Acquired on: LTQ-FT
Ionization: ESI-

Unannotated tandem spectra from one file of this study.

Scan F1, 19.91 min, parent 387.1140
MZ,Int. (%)
341.197,100

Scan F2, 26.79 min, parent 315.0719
MZ,Int. (%)
108.992,6
152.955,100
195.023,6
255.131,6

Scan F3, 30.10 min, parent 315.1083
MZ,Int. (%)
122.969,5
153.010,100
154.054,19

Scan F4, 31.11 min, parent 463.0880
MZ,Int. (%)
300.057,100
301.113,45
313.089,5
315.093,31
325.228,2
337.156,36
343.159,11
355.237,5
373.108,4
445.248,2

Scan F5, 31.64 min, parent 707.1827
MZ,Int. (%)
243.116,4
255.074,2
271.261,3
281.199,2
297.257,6
323.177,36
324.198,6
341.144,12
342.229,3
353.137,100
354.228,13
359.243,3
393.189,4
463.303,19
464.251,3
489.283,5
515.215,51
516.300,15
533.276,28
534.297,7
689.315,8

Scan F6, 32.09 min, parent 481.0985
MZ,Int. (%)
174.976,15
215.151,2
257.105,9
283.118,3
301.119,100
319.128,3
329.199,6
355.171,34

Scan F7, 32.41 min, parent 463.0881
MZ,Int. (%)
300.099,78
301.108,100
313.271,5
315.133,22
337.255,35
343.309,9
355.157,3
373.226,3
445.317,2

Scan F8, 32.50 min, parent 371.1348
MZ,Int. (%)
149.004,11
209.165,100

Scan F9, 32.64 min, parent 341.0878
MZ,Int. (%)
134.987,6
161.013,26
179.003,100
203.097,7
251.182,3
281.076,4

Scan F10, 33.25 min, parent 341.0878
MZ,Int. (%)
135.003,6
160.996,17
179.009,100
203.086,5
281.255,3

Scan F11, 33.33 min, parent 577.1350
MZ,Int. (%)
245.064,3
287.121,8
289.129,21
290.229,3
299.155,6
407.223,44
408.338,9
425.203,100
426.202,14
451.219,31
452.228,6
559.265,13
560.381,3

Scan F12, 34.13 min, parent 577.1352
MZ,Int. (%)
245.079,3
273.180,2
287.124,9
289.179,19
290.199,3
299.119,6
407.225,47
408.314,9
425.214,100
426.185,16
451.222,29
452.328,5
559.315,11
560.292,2

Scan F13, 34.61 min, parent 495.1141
MZ,Int. (%)
271.212,10
300.086,3
315.106,100
369.178,22

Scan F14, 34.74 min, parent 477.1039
MZ,Int. (%)
283.179,2
314.155,22
315.144,100
327.145,2
329.228,6
351.204,6
357.226,4

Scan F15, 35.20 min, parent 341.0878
MZ,Int. (%)
135.062,7
178.989,100

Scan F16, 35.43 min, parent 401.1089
MZ,Int. (%)
193.049,26
355.168,100

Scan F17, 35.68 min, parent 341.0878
MZ,Int. (%)
135.075,6
178.994,100

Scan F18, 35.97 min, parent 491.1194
MZ,Int. (%)
285.156,2
313.227,2
327.166,12
328.159,59
329.161,100
330.193,4
331.252,18
341.320,2
343.241,16
371.169,9
383.223,4
401.188,5
413.335,2
459.322,4

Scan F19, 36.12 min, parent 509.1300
MZ,Int. (%)
329.175,100
330.204,22
346.150,3
347.172,4
355.157,17
356.168,3
465.263,2
491.222,3

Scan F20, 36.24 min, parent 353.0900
MZ,Int. (%)
178.987,5
191.001,100

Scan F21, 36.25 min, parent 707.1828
MZ,Int. (%)
353.158,100

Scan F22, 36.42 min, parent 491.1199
MZ,Int. (%)
327.228,8
328.182,36
329.178,100
330.240,2
331.175,12
343.200,10
371.303,5
383.243,2
401.255,4
459.255,2

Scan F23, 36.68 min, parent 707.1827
MZ,Int. (%)
353.187,100

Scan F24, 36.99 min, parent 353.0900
MZ,Int. (%)
179.018,4
191.039,100

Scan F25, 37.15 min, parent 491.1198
MZ,Int. (%)
328.294,13
329.164,100
331.270,3
343.240,3

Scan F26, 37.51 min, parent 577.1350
MZ,Int. (%)
245.169,2
287.245,6
289.177,15
299.181,4
407.259,39
408.240,5
425.216,100
426.208,11
451.219,21
452.325,5
559.285,8

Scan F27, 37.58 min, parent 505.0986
MZ,Int. (%)
300.172,49
301.140,100
302.210,17
313.074,2
315.139,8
343.205,3
379.179,19
380.267,4
463.244,2

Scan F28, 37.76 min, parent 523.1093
MZ,Int. (%)
175.059,13
257.094,10
283.090,3
301.129,100
371.191,7
397.277,35

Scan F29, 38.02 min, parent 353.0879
MZ,Int. (%)
179.039,3
191.041,100

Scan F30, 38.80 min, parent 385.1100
MZ,Int. (%)
153.094,22
161.050,6
164.013,3
178.956,3
190.094,3
205.058,56
223.057,100
247.048,50
265.131,7
295.137,4
325.251,5
341.212,2

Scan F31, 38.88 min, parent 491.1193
MZ,Int. (%)
285.162,2
327.133,3
328.178,22
329.183,100
331.199,6
343.303,5
371.208,4

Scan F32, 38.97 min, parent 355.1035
MZ,Int. (%)
134.036,3
160.047,3
175.012,31
191.061,7
192.107,6
193.101,100
217.156,53
235.122,10
247.017,2
265.224,5
295.178,6

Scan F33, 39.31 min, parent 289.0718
MZ,Int. (%)
124.990,3
136.993,2
161.110,2
165.055,3
179.124,12
203.068,7
205.152,33
231.102,7
245.123,100
247.091,7
271.147,5

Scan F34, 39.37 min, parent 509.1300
MZ,Int. (%)
148.952,2
193.081,3
285.115,4
286.183,5
329.174,100
346.160,3
347.236,30
355.160,26
463.282,26
491.308,4

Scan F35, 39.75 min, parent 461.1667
MZ,Int. (%)
299.208,2
328.271,9
329.227,27
415.209,100

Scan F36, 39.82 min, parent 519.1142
MZ,Int. (%)
283.198,3
300.146,4
314.282,19
315.143,100
329.189,4
357.241,2
393.282,5

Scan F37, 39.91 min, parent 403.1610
MZ,Int. (%)
197.182,18
241.112,100
271.243,2
357.269,2

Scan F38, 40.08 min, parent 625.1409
MZ,Int. (%)
179.054,2
270.056,2
271.192,12
272.169,2
287.122,5
316.075,100
317.137,85
318.164,11
329.171,4
359.128,3
499.269,2
607.254,15
608.363,5

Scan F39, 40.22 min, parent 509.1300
MZ,Int. (%)
193.099,3
303.206,3
329.176,100
346.218,4
347.189,32
355.196,30
463.270,28
491.284,3

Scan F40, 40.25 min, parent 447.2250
MZ,Int. (%)
180.119,2
191.170,3
235.156,10
252.170,6
358.287,2
368.271,3
375.329,3
386.308,100
403.331,5
430.262,37
